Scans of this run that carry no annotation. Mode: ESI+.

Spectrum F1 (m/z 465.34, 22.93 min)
big peaks (30-100%)	227.201
mid-size peaks (5-30%)	133.086 228.204 228.232 448.363
small peaks (0-5%)	105.034 113.060 149.023 210.222 272.258 316.284 360.029 360.311 361.026

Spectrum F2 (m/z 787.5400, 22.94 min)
big peaks (30-100%)	173.060 227.201
mid-size peaks (5-30%)	167.070 169.101 175.076 177.112 179.107 185.096 195.081 197.096 197.117 213.091 217.086 219.101 228.204 239.128 241.143 243.101 285.111
small peaks (0-5%)	171.117 174.063 177.091 181.086 189.091 193.050 211.148 215.107 225.112 237.128 239.106 241.086 241.122 247.112 255.139 257.116 287.126

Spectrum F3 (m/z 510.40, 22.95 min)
big peaks (30-100%)	227.200 510.400
mid-size peaks (5-30%)	113.060 133.086 210.222 228.204 228.232 254.248 316.284 360.311 361.314 404.337 405.341 492.389 493.393
small peaks (0-5%)	122.081 177.113 199.169 206.139 211.225 229.235 250.164 272.258 317.289 338.218

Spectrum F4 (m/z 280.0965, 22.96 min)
big peaks (30-100%)	118.943 136.953 149.023 160.989 179.000
mid-size peaks (5-30%)	57.071 90.948 150.027 180.002
small peaks (0-5%)	72.938 113.060 116.947 116.964 131.987 148.990 158.994 161.992 177.005 197.010 230.868

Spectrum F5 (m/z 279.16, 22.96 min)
big peaks (30-100%)	149.023 160.989 179.000
mid-size peaks (5-30%)	118.943 136.953 150.027 177.005 180.002
small peaks (0-5%)	90.948 116.964 158.994 161.992 197.011 230.868

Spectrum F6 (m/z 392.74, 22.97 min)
big peaks (30-100%)	149.023
mid-size peaks (5-30%)	150.027 167.034 227.200

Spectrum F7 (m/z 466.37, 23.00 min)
big peaks (30-100%)	227.200
mid-size peaks (5-30%)	133.086 210.221 228.204 228.232 316.284 360.311 448.363 466.374
small peaks (0-5%)	105.034 113.060 149.023 177.112 199.170 272.258 361.026 404.338 449.367

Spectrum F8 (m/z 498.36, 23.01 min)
big peaks (30-100%)	199.169
mid-size peaks (5-30%)	113.060 133.086 200.173 227.200
small peaks (0-5%)	105.034 115.087 149.023 173.059 173.071 177.112 185.154 270.124

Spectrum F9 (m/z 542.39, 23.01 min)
big peaks (30-100%)	199.169
mid-size peaks (5-30%)	113.060 133.086 149.023 200.173 227.201 437.193
small peaks (0-5%)	130.159 173.060 175.076 177.112

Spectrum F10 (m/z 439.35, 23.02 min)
big peaks (30-100%)	133.086 227.200
mid-size peaks (5-30%)	113.060 149.023 177.112 228.204 437.189
small peaks (0-5%)	105.034 117.091 134.089 141.164 185.190 199.169 357.260

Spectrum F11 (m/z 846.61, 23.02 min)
big peaks (30-100%)	227.200
mid-size peaks (5-30%)	175.075 177.112 179.107 185.096 195.081 197.096 217.086 219.101 239.128 241.144 285.111 458.384 502.410 520.419 564.447 608.473 609.477 652.499 653.500 696.526 697.529 740.552 784.577 828.603 829.606 846.614
small peaks (0-5%)	197.117 211.149 213.091 215.107 255.138 414.357 546.435 565.452 741.553

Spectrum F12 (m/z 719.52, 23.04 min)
big peaks (30-100%)	227.200 228.204
mid-size peaks (5-30%)	229.206
small peaks (0-5%)	173.060

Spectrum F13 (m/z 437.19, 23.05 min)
big peaks (30-100%)	227.200
mid-size peaks (5-30%)	199.169 228.204 437.189
small peaks (0-5%)	113.060 125.000 127.112 133.086 149.023 357.260

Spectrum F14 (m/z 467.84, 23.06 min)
big peaks (30-100%)	227.200
mid-size peaks (5-30%)	105.034 113.060 133.086 177.112 210.222 228.204 228.232 254.248 272.258 316.284 317.288 360.310 361.314 448.363 449.367
small peaks (0-5%)	100.076 103.076 109.102 117.091 125.000 149.023 162.113 171.138 173.060 184.073 199.170 206.139 211.225 213.184 229.206 229.235 273.261 294.191 344.316 404.338

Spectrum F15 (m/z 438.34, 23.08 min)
big peaks (30-100%)	227.201
mid-size peaks (5-30%)	133.086 149.023 177.112 228.204
small peaks (0-5%)	113.060 125.000 173.060 199.169 239.144 357.260

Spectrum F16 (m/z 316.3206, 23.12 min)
big peaks (30-100%)	106.087 316.321
mid-size peaks (5-30%)	57.071 71.086 85.102 88.076
small peaks (0-5%)	69.071 70.066 81.071 83.086 89.060 95.086 97.101 102.092 107.091 109.102 121.101 225.042 296.298 298.311 299.062 299.312

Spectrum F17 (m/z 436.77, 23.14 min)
big peaks (30-100%)	227.200
mid-size peaks (5-30%)	199.169 357.261
small peaks (0-5%)	98.985 105.034 113.060 119.086 120.089 125.000 127.112 133.086 149.023 173.059 228.204 239.143

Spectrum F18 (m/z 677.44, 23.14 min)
big peaks (30-100%)	677.445
mid-size peaks (5-30%)	173.060 175.076 227.201 228.204 229.207
small peaks (0-5%)	149.060 151.075 151.112 153.091 167.070 169.026 169.101 171.117 174.063 177.112 179.107 185.096 195.081 197.096 197.117 199.169 200.173 211.148 213.091 215.107 217.086 219.101 230.209 239.128 241.086 241.122 241.144 243.101 285.111 288.290

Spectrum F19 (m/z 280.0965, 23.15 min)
big peaks (30-100%)	118.943 136.953 149.023 160.989 179.000
mid-size peaks (5-30%)	57.071 90.948 150.027 180.003
small peaks (0-5%)	69.071 72.938 74.953 89.940 107.086 113.060 116.948 116.964 130.979 131.987 135.081 148.991 161.992 177.005 197.011 230.868

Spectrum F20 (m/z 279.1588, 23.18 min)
big peaks (30-100%)	118.943 136.953 149.023 160.990 179.000
mid-size peaks (5-30%)	57.071 90.948 150.027 180.003
small peaks (0-5%)	72.938 89.940 113.060 116.948 116.964 131.987 158.994 161.992 177.005 197.011 230.868

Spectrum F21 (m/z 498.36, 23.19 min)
big peaks (30-100%)	199.169
mid-size peaks (5-30%)	113.060 133.086 173.071 200.173 227.201
small peaks (0-5%)	105.034 115.087 149.023 173.059 174.055 270.124

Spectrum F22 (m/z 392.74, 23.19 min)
big peaks (30-100%)	149.023
mid-size peaks (5-30%)	150.027 167.034 227.200

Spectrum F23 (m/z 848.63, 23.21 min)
big peaks (30-100%)	227.201
mid-size peaks (5-30%)	175.076 228.204 285.112 608.474 652.500 696.525 828.604 846.615
small peaks (0-5%)	177.113 179.107 185.096 195.081 197.096 197.117 213.091 215.106 217.086 219.101 239.106 239.128 241.086 241.122 241.144 243.101 520.422 564.446 565.450 609.475 653.502 697.531 740.554 741.555 784.575 829.608 848.620

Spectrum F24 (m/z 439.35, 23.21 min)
big peaks (30-100%)	133.086 227.201
mid-size peaks (5-30%)	113.060 149.023 177.112 228.204 437.189
small peaks (0-5%)	117.091 125.000 134.089 141.164 173.060 185.190 199.169 239.144 283.175 357.260

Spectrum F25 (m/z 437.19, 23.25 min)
big peaks (30-100%)	227.200
mid-size peaks (5-30%)	199.169 228.204 357.261 437.189
small peaks (0-5%)	113.060 125.000 127.112 133.086 149.023 173.059 239.143

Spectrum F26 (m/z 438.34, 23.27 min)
big peaks (30-100%)	227.200
mid-size peaks (5-30%)	113.060 133.086 149.023 177.112 199.169 228.204 357.261
small peaks (0-5%)	125.000 239.144

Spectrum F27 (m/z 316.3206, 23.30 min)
big peaks (30-100%)	106.087 316.321
mid-size peaks (5-30%)	57.071 71.086 85.102 88.076
small peaks (0-5%)	59.050 69.070 70.066 74.061 81.071 83.086 87.045 89.060 95.086 97.102 102.092 107.091 109.102 111.117 225.043 296.294 298.310 299.314

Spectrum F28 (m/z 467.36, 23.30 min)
big peaks (30-100%)	210.222 227.200 228.232 448.363
mid-size peaks (5-30%)	113.060 133.086 211.225 228.204 229.235 254.248 272.258 294.191 360.310 404.337 405.339 449.366
small peaks (0-5%)	100.076 103.076 105.034 117.091 149.023 177.112 199.169 250.164 282.190 316.284 393.086 447.350 450.369

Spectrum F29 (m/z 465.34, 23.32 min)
big peaks (30-100%)	227.200 228.232 404.337 448.363
mid-size peaks (5-30%)	133.086 210.222 228.204 252.232 254.248 272.258 294.191 360.028 360.310 361.025 405.340 446.347 449.367
small peaks (0-5%)	100.076 105.034 113.060 125.000 167.056 177.112 211.225 225.043 229.235 250.165 282.191 316.285 359.029 393.085 447.351

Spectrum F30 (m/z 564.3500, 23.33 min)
big peaks (30-100%)	125.000 133.086 169.026
mid-size peaks (5-30%)	117.091 150.113 173.059 175.076 177.112 213.052 231.063 257.078 275.089 301.104 407.169 547.324
small peaks (0-5%)	119.086 126.004 131.070 134.089 141.164 170.030 185.190 200.165 227.200 229.216 235.976 285.111 307.262 319.116 345.131 363.141 388.340 413.268 425.829 548.326

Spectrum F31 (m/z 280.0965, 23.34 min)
big peaks (30-100%)	118.943 136.953 149.023 160.989 179.000
mid-size peaks (5-30%)	57.071 90.948 150.027 180.002
small peaks (0-5%)	69.071 72.938 89.940 95.086 107.086 113.060 116.948 116.964 130.979 131.987 135.081 148.991 161.992 177.005 197.010 230.868

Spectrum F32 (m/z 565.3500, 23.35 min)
big peaks (30-100%)	125.000 133.086 169.026
mid-size peaks (5-30%)	117.091 150.112 173.059 177.112 213.052 227.201 231.063 257.078 275.089 301.104 407.168 547.326
small peaks (0-5%)	119.086 126.003 134.090 141.164 169.100 170.029 175.076 185.190 187.037 197.117 200.164 235.976 307.262 319.116 345.131 363.143 388.343 407.817 425.829 481.818 548.327

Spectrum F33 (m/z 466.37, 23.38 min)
big peaks (30-100%)	227.201 466.374
mid-size peaks (5-30%)	133.086 210.222 228.204 228.232 272.258 404.337 405.341 446.348 448.363
small peaks (0-5%)	100.076 105.034 113.060 117.091 125.000 177.112 199.170 211.224 229.237 250.165 252.232 254.247 360.311 361.026 447.350 449.366

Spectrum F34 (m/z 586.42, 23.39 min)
big peaks (30-100%)	199.169
mid-size peaks (5-30%)	133.086 173.060 200.173 227.201 228.204 437.193
small peaks (0-5%)	167.070 169.101 175.075 177.112 197.154 241.143 307.263

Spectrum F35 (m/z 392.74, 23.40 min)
big peaks (30-100%)	149.023
mid-size peaks (5-30%)	150.027 167.034 227.200

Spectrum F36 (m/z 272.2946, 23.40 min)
big peaks (30-100%)	57.071 62.061 71.086 85.102 272.295
mid-size peaks (5-30%)	55.055 58.066 67.055 69.071 81.071 83.086 88.076 89.060 90.056 92.071 93.070 95.086 97.102 103.076 107.086 109.102 117.091 121.101 123.117 135.081 135.117 191.086 196.920 209.154 213.922 214.930 220.884 226.253 254.284 270.279
small peaks (0-5%)	71.050

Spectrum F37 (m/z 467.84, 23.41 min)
big peaks (30-100%)	133.086 227.200
mid-size peaks (5-30%)	105.034 113.060 199.169 210.221 228.204 228.232 272.258 404.337 405.341 448.363 449.367
small peaks (0-5%)	100.076 101.060 103.076 109.102 117.091 125.000 149.023 169.026 171.138 177.112 184.073 211.225 213.184 229.207 250.165 254.248 294.190 360.308 447.351

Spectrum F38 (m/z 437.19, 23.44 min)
big peaks (30-100%)	227.201
mid-size peaks (5-30%)	228.204 437.189
small peaks (0-5%)	113.060 125.000 133.086 149.023 199.169 357.261

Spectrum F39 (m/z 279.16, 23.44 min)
big peaks (30-100%)	149.023 160.990 179.000
mid-size peaks (5-30%)	118.943 136.953 150.027 180.003
small peaks (0-5%)	90.948 113.060 135.081 158.994 161.992 177.005 197.011 221.117 230.868

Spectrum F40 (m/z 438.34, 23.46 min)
big peaks (30-100%)	133.086 227.200
mid-size peaks (5-30%)	149.023 177.112 228.204
small peaks (0-5%)	113.060 117.091 125.000 199.169 357.260

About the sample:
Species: Theonella swinhoei
Mass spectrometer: Q Exactive
Preparation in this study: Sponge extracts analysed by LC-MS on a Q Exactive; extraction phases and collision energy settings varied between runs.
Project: Theonella swinhoei (white chemotype)
